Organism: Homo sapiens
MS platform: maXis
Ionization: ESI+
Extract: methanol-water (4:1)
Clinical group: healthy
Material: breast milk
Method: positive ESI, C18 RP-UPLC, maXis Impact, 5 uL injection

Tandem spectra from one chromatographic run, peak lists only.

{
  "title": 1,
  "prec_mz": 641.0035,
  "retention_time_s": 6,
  "mz": [163.0040,244.9176,256.9623,257.1427,310.8968,331.9707,350.8959,353.3971,452.8086,482.7622,508.0264,551.0568,582.0189,591.9864,602.0220,638.0099],
  "intensity": [0.157,0.156,0.163,0.187,0.152,0.175,0.197,0.173,0.156,0.154,0.165,0.163,0.423,0.156,1.000,0.254]
}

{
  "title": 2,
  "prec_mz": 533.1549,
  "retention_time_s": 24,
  "mz": [182.0329,191.0383,200.0439,242.0536,261.0287,263.0601,272.0656,279.0397,281.0691,302.0749,321.0491,332.0824,344.0843,353.0914,362.0963,363.0612,363.0997,381.0715],
  "intensity": [0.188,0.397,0.227,0.053,0.072,0.263,0.381,0.127,0.227,0.046,0.151,0.049,0.139,0.462,1.000,0.042,0.060,0.052]
}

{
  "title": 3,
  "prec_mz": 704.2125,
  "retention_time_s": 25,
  "mz": [163.0602,325.1122,353.0909,362.0957,365.1051,366.1087],
  "intensity": [0.137,0.062,0.054,0.309,1.000,0.063]
}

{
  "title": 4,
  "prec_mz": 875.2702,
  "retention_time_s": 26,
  "mz": [353.0901,362.0967,363.0982,533.1533,533.6550],
  "intensity": [0.054,1.000,0.089,0.130,0.064]
}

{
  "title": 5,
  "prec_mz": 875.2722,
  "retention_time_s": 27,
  "mz": [353.0905,362.0959,363.1006,533.1542,533.6522],
  "intensity": [0.057,1.000,0.096,0.119,0.061]
}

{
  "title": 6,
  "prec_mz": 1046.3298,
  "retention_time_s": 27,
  "mz": [163.0600,325.1118,343.1255,362.0966,363.0998,365.1044,533.1534,533.6591,534.1525],
  "intensity": [0.047,0.060,0.040,1.000,0.114,0.177,0.485,0.163,0.058]
}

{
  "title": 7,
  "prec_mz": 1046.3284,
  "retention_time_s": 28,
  "mz": [163.0600,325.1119,362.0956,363.0984,365.1055,533.1522,533.6549,534.1563],
  "intensity": [0.042,0.056,1.000,0.082,0.170,0.438,0.224,0.072]
}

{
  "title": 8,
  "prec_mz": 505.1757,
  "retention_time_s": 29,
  "mz": [103.0521,120.0805,131.0502,145.0486,163.0616,166.0859],
  "intensity": [0.079,1.000,0.074,0.119,0.050,0.560]
}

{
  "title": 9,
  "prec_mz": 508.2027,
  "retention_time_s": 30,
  "mz": [120.0814,121.0834,149.0587,166.0863,167.0905,365.1076],
  "intensity": [1.000,0.107,0.051,0.648,0.053,0.090]
}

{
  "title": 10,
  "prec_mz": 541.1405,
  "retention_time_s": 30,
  "mz": [85.0274,97.0360,99.0453,127.0378,158.9750,163.0614,169.0685,186.9669,196.9762,198.9689,199.0273,216.9871,228.9817,234.9921,271.0532,275.0052,277.0006,278.0041,289.0561,294.0089,295.0117,301.0467,319.0207,337.0234,379.0353,397.0419,415.0574,456.0590],
  "intensity": [0.136,0.140,0.090,0.160,0.110,0.211,0.107,0.098,0.134,0.101,0.187,0.098,0.094,0.113,0.124,0.205,1.000,0.189,0.113,0.100,0.367,0.096,0.090,0.429,0.435,0.867,0.217,0.161]
}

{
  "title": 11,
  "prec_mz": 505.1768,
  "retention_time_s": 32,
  "mz": [109.0418,115.0412,120.0806,127.0379,131.0535,145.0476,149.0609,163.0605,166.0877,191.0365,263.0632,264.0674,272.0605],
  "intensity": [0.053,0.066,1.000,0.078,0.042,0.082,0.166,0.091,0.835,0.088,0.052,0.046,0.047]
}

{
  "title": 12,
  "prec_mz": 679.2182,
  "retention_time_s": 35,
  "mz": [337.1030,365.1051,366.1071,435.1290],
  "intensity": [0.102,1.000,0.138,0.042]
}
